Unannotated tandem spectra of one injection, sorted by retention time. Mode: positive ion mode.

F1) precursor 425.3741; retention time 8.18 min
95.0899:20 111.0824:11 115.0740:19 125.0596:18 143.0699:21 161.1336:12 173.0969:10 177.1642:11 179.1481:10 187.1382:14 189.1656:17 191.1771:19 193.1560:14 205.1938:18 207.1730:14 217.2027:11 231.2107:17 245.2254:15 247.2013:15 257.2206:22 271.2406:16 311.2764:13 392.3303:10 407.3461:20 408.3734:21 423.3236:13 423.3776:14 425.3709:100

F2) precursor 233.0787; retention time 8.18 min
145.4797:100

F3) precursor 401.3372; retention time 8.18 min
105.0678:11 107.0875:11 128.0787:11 147.1220:15 152.1522:12 153.1515:14 159.1139:16 169.1033:13 193.1537:11 199.1069:16 207.2215:10 220.2127:12 258.1928:12 262.1830:11 269.2263:12 271.1956:15 273.2495:12 275.2205:10 289.2355:13 365.3240:12 381.3309:27 381.3756:14 383.2550:12 383.3484:11 399.2820:45 399.3199:39 399.3722:54 401.3360:100

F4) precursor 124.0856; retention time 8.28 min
123.0908:12 124.0847:100

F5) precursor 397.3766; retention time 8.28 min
91.0607:10 95.0847:19 96.0583:12 105.0696:10 111.0639:10 122.1061:14 135.1154:16 147.1116:13 161.1335:16 163.1502:23 175.1509:17 177.1626:15 205.1551:10 229.1996:11 233.2193:15 252.1744:9 257.2058:9 257.2259:13 261.1665:10 274.2685:9 275.1905:10 287.2730:11 312.2807:13 315.3048:11 326.3041:15 352.3581:12 395.3628:31 397.3787:100

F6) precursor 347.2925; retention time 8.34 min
145.1026:15 261.7191:8 347.2941:100

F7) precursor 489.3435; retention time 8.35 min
118.0916:12 129.0893:11 137.1298:15 207.1279:12 213.1397:11 215.1547:9 232.7670:7 233.0206:22 233.1061:100 234.1135:23 235.1290:11 240.2025:8 241.2195:8 270.1890:8 297.2453:13 303.2214:11 337.3088:8 351.2700:12 411.3565:11 412.3767:10 433.3057:10 441.3391:7 451.3615:8 469.3920:9 472.3900:7 473.3482:7 487.3095:19 487.3469:58

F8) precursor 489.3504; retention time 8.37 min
111.1124:21 172.1401:29 177.1566:31 181.1115:22 187.0874:37 195.1420:23 196.1417:24 209.1079:28 231.0899:28 233.0208:26 233.1129:100 235.1104:40 235.1381:45 251.1439:18 308.2213:20 315.2212:14 317.2290:28 326.3172:19 411.3395:27 412.3582:16 413.3106:25 438.3706:17 451.3011:20 473.3024:19 475.4524:33 487.1259:14 487.2713:51 487.3448:34

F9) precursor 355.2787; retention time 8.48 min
100.0722:10 171.0928:5 183.1069:7 207.1773:6 312.3482:8 332.2772:8 353.1930:6 353.3764:4 355.2762:100

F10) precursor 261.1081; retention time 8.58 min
162.0717:35 187.1569:100 189.0889:58

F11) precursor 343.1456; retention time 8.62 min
105.0323:23 163.0714:100 164.0799:26 341.2563:13 341.3344:20

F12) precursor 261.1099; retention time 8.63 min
225.1490:100 259.0704:44

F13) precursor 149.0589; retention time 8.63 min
104.9957:5 149.0571:100

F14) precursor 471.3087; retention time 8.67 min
107.0858:21 111.1193:38 112.1204:33 159.0717:30 165.1520:35 191.1880:24 242.1276:17 275.0842:38 279.1980:41 282.1949:12 308.1572:43 329.2288:25 342.2344:29 372.7090:47 381.7992:15 395.3251:31 411.3589:27 413.3726:27 417.4506:31 431.4087:35 435.4137:25 441.3241:29 451.3735:9 454.4296:37 468.1412:34 468.4074:27 469.3318:100 469.3871:33

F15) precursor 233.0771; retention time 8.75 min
188.0617:14 233.0765:100

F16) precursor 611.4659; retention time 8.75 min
109.1031:4 117.0702:5 161.1380:3 177.1168:3 199.1355:4 219.1699:4 251.1456:4 259.2006:3 267.1654:3 268.1605:5 285.2347:4 295.1670:5 309.1997:3 323.2746:5 328.2472:3 353.2646:6 405.3612:4 407.3423:3 423.2681:3 423.3607:100 424.3612:23 425.3611:7 445.2806:3 473.4396:4 556.4672:3 608.4776:3 609.3947:4 609.4346:6

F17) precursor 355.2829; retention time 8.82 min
91.0586:100 179.1764:92 213.1380:66 222.0431:58 226.1743:46 243.2142:64 252.2239:49 255.2224:44 283.1896:59 297.2326:66 313.2807:38 337.2597:33

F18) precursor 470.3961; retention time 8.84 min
83.0527:5 105.0629:5 107.0880:8 121.0689:5 159.1267:7 163.1455:5 203.1491:6 229.1589:6 233.2207:5 247.2439:5 281.2352:5 289.2537:5 341.3067:4 355.3066:5 366.3159:5 405.3735:5 411.3468:9 412.3341:6 427.3857:5 429.2165:6 429.2907:9 429.3668:100 430.3246:8 430.3723:18 431.3716:5 447.3935:6 468.3414:6 468.4038:6

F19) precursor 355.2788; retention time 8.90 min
157.1013:60 261.1979:54 296.1085:40 335.2865:44 353.0803:26 353.1989:43 353.2590:37 353.3161:100

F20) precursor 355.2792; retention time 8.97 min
97.0964:74 115.0689:100 167.1694:79 237.1167:83 244.1792:77 317.2762:72 319.2196:89 337.2459:85 338.3349:70 353.2767:83 353.3188:87

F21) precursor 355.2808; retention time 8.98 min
107.0850:17 205.1579:18 219.2143:16 225.1422:6 251.2224:13 274.1417:14 310.3417:15 318.2366:18 337.1951:14 353.3755:9 355.2821:100

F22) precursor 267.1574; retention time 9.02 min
125.1319:100 127.0689:82 190.1266:27 211.1025:29 233.0800:82 248.1575:93

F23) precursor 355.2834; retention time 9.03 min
157.1267:10 205.1784:13 223.2010:17 240.0524:12 298.2005:12 353.1877:10 355.2800:100

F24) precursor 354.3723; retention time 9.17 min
100.0801:4 111.1153:3 143.0907:4 172.1507:3 200.1790:3 208.1454:4 241.1914:3 287.1417:2 294.3669:1 296.1585:3 298.3033:3 307.2277:3 334.2282:2 347.6860:1 350.3337:3 351.8846:2 351.9432:3 352.3293:1 352.3577:1 354.3705:100

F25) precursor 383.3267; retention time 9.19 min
83.0913:15 124.0554:12 126.1323:11 127.0907:9 135.1217:24 149.1366:17 153.1651:13 160.0595:19 161.0913:20 175.1136:14 177.1653:11 231.2057:11 243.1549:6 243.1953:13 247.2333:5 248.2175:10 257.1340:9 297.2437:14 327.0617:12 338.3540:12 340.3344:13 365.3020:21 381.1146:20 381.1909:6 381.3150:13 383.3308:100

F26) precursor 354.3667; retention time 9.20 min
81.0718:87 157.0675:63 170.0408:35 222.0482:100 256.2637:88 262.2391:96

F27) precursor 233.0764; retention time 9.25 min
158.9034:6 233.0769:100

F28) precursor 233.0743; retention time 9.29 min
232.1132:18 232.9528:11 233.0786:100 233.1279:6

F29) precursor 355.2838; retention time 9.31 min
222.0376:9 245.0229:6 279.2381:9 295.2617:8 297.0346:10 339.2006:2 353.1385:6 355.2800:100

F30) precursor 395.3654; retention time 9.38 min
81.0679:7 91.0530:6 97.0997:7 100.0089:8 109.1016:7 111.1105:7 122.0997:7 135.1122:10 145.1011:7 147.1155:6 159.1108:7 161.1243:7 163.1173:6 173.0934:7 175.1495:8 183.1086:8 185.1169:7 191.1656:6 213.1751:9 221.2246:15 227.1891:9 337.0798:11 377.2383:9 377.3145:8 378.2527:6 393.2629:7 393.3228:11 395.3618:100

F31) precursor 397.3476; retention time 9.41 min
93.0703:22 95.0814:24 119.0912:21 133.0718:24 133.1062:19 143.0840:24 145.0971:26 147.1079:26 159.0110:41 159.1180:25 162.1355:19 165.1273:32 173.1278:23 179.1521:26 195.1207:25 195.1470:27 197.1308:25 199.1461:23 207.2056:24 227.1633:52 229.1312:21 243.1606:40 254.2029:25 258.2475:19 259.2196:22 353.3177:21 395.3096:100 395.3624:98

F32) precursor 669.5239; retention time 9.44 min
167.1450:2 185.1323:2 203.0779:2 261.1828:2 262.2527:3 295.2997:3 297.1751:2 322.2444:2 323.2440:4 323.2805:3 336.9502:2 337.0469:2 337.1044:2 343.2225:3 354.3644:3 379.3351:2 383.2842:2 469.3361:4 496.3964:2 608.4756:3 623.5256:2 633.4999:2 666.5634:5 666.5998:3 667.4946:5 667.5228:5 667.6473:2 669.5313:100

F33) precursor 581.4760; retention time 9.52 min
95.0797:3 97.1033:3 139.1101:3 167.1110:2 175.1434:3 184.1414:3 193.1508:3 207.1594:4 211.1239:2 228.2017:4 245.2208:6 248.1723:3 263.1930:5 263.2239:4 264.2159:3 278.2470:2 281.2487:15 283.2578:3 297.2288:3 299.2556:18 300.2664:6 395.3704:3 411.3576:4 413.3722:3 563.4968:3 578.4655:3 579.4815:4 581.4706:100

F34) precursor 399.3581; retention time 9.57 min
91.0437:28 109.0956:91 111.1158:15 160.0817:44 164.1488:86 177.1254:47 178.1272:67 188.9861:46 204.1799:46 207.2033:42 215.1749:38 241.1951:39 242.1664:37 243.2016:55 246.1860:33 254.2081:51 256.1687:31 299.1442:42 303.3070:72 315.2182:25 341.3027:66 381.3613:47 395.8011:48 397.2658:49 397.3330:100

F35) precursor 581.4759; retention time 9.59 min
93.0686:5 119.0734:6 173.1366:3 228.1984:3 245.2211:4 250.2449:5 262.2082:4 262.2520:10 263.2233:4 280.2161:5 280.2708:6 281.2035:3 281.2362:4 328.2109:3 353.2546:3 393.1212:4 395.3805:4 411.3433:3 411.3784:7 412.3814:3 491.3463:4 515.2143:3 562.4592:4 562.5208:21 563.5096:6 578.4839:4 579.4892:4 581.4723:100

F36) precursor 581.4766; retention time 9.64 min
109.0982:3 111.1117:5 152.0873:3 157.0728:3 168.0602:3 189.1091:3 209.1114:4 217.1587:3 224.2021:3 262.2488:13 263.2531:9 264.2729:2 267.1549:4 268.1668:3 279.1300:3 306.2057:3 337.0769:2 486.4306:3 507.3319:2 544.5085:3 561.4537:4 562.5187:12 563.4393:2 563.4738:8 563.5214:7 578.4166:3 579.4658:4 581.4761:100

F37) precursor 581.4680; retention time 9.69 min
160.1149:3 175.1271:3 208.1319:3 228.1332:3 228.1959:3 241.1252:3 245.2247:4 250.2606:4 262.2130:6 262.2523:19 263.1845:5 263.2465:5 277.2119:3 280.2647:4 297.2767:2 327.2910:4 365.2648:3 396.3039:4 410.2188:3 548.3761:3 562.4901:13 563.4378:3 563.4818:4 563.5300:6 564.4821:3 579.3702:3 579.4621:8 581.4736:100

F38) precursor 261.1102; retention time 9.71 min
183.1239:82 197.1992:100 241.2096:88

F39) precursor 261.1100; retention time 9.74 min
137.0881:4 261.1136:100

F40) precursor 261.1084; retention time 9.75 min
90.9746:16 261.1119:100

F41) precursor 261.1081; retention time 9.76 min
193.2424:100

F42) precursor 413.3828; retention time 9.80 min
97.0661:14 105.0713:2 109.0685:6 110.0572:2 111.0993:2 119.0811:4 121.0698:3 123.0718:2 147.1048:2 163.1167:2 164.1478:2 173.0987:2 186.1367:2 191.1720:2 199.1245:3 203.1444:2 215.1826:2 217.1631:2 221.2124:2 227.1791:2 231.1758:3 241.1918:3 259.2104:2 259.2445:2 273.2271:2 395.3781:3 411.3646:10 413.3792:100

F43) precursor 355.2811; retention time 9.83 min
267.1897:5 317.1959:4 353.1869:9 355.2799:100

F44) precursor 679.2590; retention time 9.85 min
171.1243:2 187.1374:2 237.2171:2 255.1110:3 261.2394:2 282.2398:3 295.1608:2 333.6845:2 337.1075:36 338.1054:8 365.0729:6 365.1355:100 366.0798:4 366.1297:19 423.2568:3 437.2711:2 676.4822:2 676.5417:3 677.4599:2 677.5472:5 677.6658:2

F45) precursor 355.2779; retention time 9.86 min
125.0899:14 251.2061:10 336.1320:12 337.2016:17 342.1895:9 353.2048:14 353.2340:12 353.2612:17 353.3724:21 355.2823:100

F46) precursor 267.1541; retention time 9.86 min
249.1381:100 249.1812:66 251.9238:86

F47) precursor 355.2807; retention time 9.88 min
97.1231:3 201.1357:4 297.1572:13 313.1514:7 314.1505:6 353.2017:8 353.2326:6 355.2807:100

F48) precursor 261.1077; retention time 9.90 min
137.8877:2 259.1048:3 261.1114:100

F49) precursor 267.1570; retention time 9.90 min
96.0901:100 209.1165:51 218.0629:96

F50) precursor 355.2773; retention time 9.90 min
217.0770:9 269.0649:6 285.0878:11 288.1672:13 301.2596:6 353.1602:7 353.1935:12 355.2797:100

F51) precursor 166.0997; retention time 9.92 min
123.0759:56 124.0675:58 124.0857:100 125.0779:30 148.0850:38

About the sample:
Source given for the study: environmental samples
Instrument: maXis
Method: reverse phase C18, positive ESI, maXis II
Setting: temperate forest facility
Treatment: cadaver decomposition
Material: soil swab near human cadaver
Project: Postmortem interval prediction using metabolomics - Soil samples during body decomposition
